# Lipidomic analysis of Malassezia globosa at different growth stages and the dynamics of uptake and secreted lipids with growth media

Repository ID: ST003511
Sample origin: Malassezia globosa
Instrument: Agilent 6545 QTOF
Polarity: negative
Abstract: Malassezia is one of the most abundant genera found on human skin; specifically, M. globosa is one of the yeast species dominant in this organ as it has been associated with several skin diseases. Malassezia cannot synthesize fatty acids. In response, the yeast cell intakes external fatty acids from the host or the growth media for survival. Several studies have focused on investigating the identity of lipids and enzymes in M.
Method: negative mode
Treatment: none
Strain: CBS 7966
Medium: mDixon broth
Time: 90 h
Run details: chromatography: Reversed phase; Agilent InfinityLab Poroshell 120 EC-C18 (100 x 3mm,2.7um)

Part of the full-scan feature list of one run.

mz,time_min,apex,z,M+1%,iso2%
245.028,6.79,8.8e2,-,-,-
186.007,6.82,1.6e3,-,-,-
234.025,6.82,1.2e3,-,-,-
221.010,6.82,8.5e2,-,-,-
206.014,6.83,9.3e2,-,-,-
159.021,6.84,9.8e2,-,-,-
130.041,6.85,1.0e3,-,-,-
109.041,6.85,1.2e3,-,-,-
235.023,6.86,1.4e3,-,-,-
175.873,6.88,8.8e2,-,-,-
263.035,6.89,9.4e2,-,-,-
217.034,6.89,9.1e2,-,-,-
149.005,6.91,1.3e3,-,-,-
246.027,6.91,1.9e3,-,-,-
115.920,6.92,1.5e3,-,-,-
159.025,6.93,8.7e2,-,-,-
220.028,6.94,1.0e3,-,-,-
514.326,6.95,1.3e3,-,-,-
219.028,6.96,1.8e3,-,-,-
231.012,6.97,9.5e2,-,-,-
661.507,6.98,1.0e3,-,-,-
221.024,7.00,9.4e2,-,-,-
488.313,7.02,1.3e3,-,-,-
177.016,7.04,1.1e3,-,-,-
262.039,7.06,8.9e2,-,-,-
190.019,7.07,1.3e3,-,-,-
234.026,7.07,1.2e3,-,-,-
174.024,7.08,1.9e3,-,-,-
245.029,7.08,1.1e3,-,-,-
182.988,7.09,1.9e3,-,-,-
955.971,7.12,1.6e3,-,-,-
104.997,7.13,1.3e3,-,-,-
245.029,7.13,9.6e2,-,-,-
220.011,7.13,9.6e2,-,-,-
175.021,7.14,1.7e3,-,-,-
147.009,7.14,1.6e3,-,-,-
249.021,7.15,1.8e3,-,-,-
159.023,7.17,1.1e3,-,-,-
129.021,7.17,1.6e3,-,-,-
161.004,7.18,9.5e2,-,-,-
149.004,7.19,1.1e3,-,-,-
128.999,7.19,1.1e3,-,-,-
160.010,7.19,9.4e2,-,-,-
146.012,7.21,1.6e3,-,-,-
107.025,7.21,1.3e3,-,-,-
168.836,7.22,1.5e3,-,-,-
125.900,7.23,1.3e3,-,-,-
176.020,7.23,9.6e2,-,-,-
103.002,7.23,1.4e3,-,-,-
207.010,7.23,1.1e3,-,-,-
232.013,7.25,1.8e3,-,-,-
220.028,7.26,1.1e3,-,-,-
218.928,7.26,1.1e3,-,-,-
559.332,7.26,9.1e2,-,-,-
148.009,7.26,8.8e2,-,-,-
156.014,7.27,1.1e3,-,-,-
231.013,7.27,9.4e2,-,-,-
515.322,7.28,1.6e3,-,-,-
489.280,7.32,1.4e3,1,52,-
258.245,7.32,9.4e2,-,-,-
115.921,7.32,1.5e3,-,-,-
313.219,7.32,1.4e3,-,-,-
117.000,7.32,1.2e3,-,-,-
105.017,7.33,1.8e3,-,-,-
425.260,7.33,1.7e3,-,-,-
429.268,7.33,1.6e3,-,-,-
218.032,7.33,1.5e3,-,-,-
693.476,7.33,1.5e3,-,-,-
281.250,7.33,1.5e3,-,-,-
1198.928,7.33,1.5e3,1,88,68
400.239,7.33,1.4e3,-,-,-
463.327,7.33,1.3e3,-,-,-
369.245,7.33,1.3e3,1,32,41
303.201,7.33,1.2e3,-,-,-
239.096,7.33,1.2e3,-,-,-
321.212,7.33,1.2e3,-,-,-
565.380,7.33,1.1e3,-,-,-
473.283,7.33,9.2e2,-,-,-
384.250,7.33,9.0e2,-,-,-
221.154,7.33,8.6e2,-,-,-
653.484,7.33,8.6e2,-,-,-
835.707,7.33,8.6e2,-,-,-
353.202,7.33,1.9e3,-,-,-
793.714,7.33,1.9e3,1,60,-
275.169,7.33,1.7e3,-,-,-
640.486,7.33,1.7e3,-,-,-
430.250,7.33,1.6e3,-,-,-
388.252,7.33,1.6e3,-,-,-
327.236,7.33,1.6e3,-,-,-
381.247,7.33,1.4e3,-,-,-
428.251,7.33,1.3e3,-,-,-
582.482,7.33,1.3e3,-,-,-
837.721,7.33,1.1e3,-,-,-
397.227,7.33,1.1e3,-,-,-
443.302,7.33,1.1e3,-,-,-
372.246,7.33,1.0e3,-,-,-
421.280,7.33,1.0e3,-,-,-
433.277,7.33,8.7e2,-,-,-
667.534,7.34,1.7e3,1,35,-
457.263,7.34,1.7e3,-,-,-
